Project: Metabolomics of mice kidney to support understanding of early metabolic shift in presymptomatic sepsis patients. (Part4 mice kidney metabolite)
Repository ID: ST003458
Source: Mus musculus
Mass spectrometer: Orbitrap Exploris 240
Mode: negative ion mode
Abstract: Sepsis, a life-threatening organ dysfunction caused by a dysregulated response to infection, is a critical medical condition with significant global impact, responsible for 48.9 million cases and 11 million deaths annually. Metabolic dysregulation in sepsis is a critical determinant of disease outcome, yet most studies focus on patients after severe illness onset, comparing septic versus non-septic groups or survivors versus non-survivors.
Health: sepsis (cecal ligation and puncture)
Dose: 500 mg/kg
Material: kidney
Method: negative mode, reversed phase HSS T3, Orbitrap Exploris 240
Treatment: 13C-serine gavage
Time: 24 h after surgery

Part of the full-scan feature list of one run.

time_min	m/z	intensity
5.23	484.289	2.0e5
5.23	743.348	1.9e5
5.23	164.836	1.3e5
5.24	311.974	6.4e5
5.24	486.269	4.1e5
5.24	313.971	4.0e5
5.24	308.125	3.2e5
5.24	402.113	2.7e5
5.24	324.097	2.3e5
5.24	288.120	1.3e5
5.24	329.220	1.1e5
5.24	255.096	9.9e4
5.24	314.979	8.9e4
5.26	464.113	6.1e5
5.26	371.071	5.4e5
5.26	286.026	2.4e5
5.26	287.034	2.4e5
5.26	428.136	2.2e5
5.26	474.142	2.2e5
5.26	277.005	2.0e5
5.26	257.078	1.8e5
5.26	466.110	1.7e5
5.26	293.055	1.7e5
5.26	275.997	1.5e5
5.26	501.268	1.2e5
5.26	143.119	1.2e5
5.26	303.077	1.1e5
5.26	374.157	1.1e5
5.26	558.290	1.0e5
5.26	289.034	9.2e4
5.26	373.209	9.0e4
5.27	667.281	2.2e5
5.27	266.090	2.0e5
5.27	725.846	1.6e5
5.27	302.136	1.1e5
5.27	821.908	9.6e4
5.28	281.114	4.3e5
5.28	215.869	2.4e5
5.28	125.873	2.4e5
5.28	217.866	1.8e5
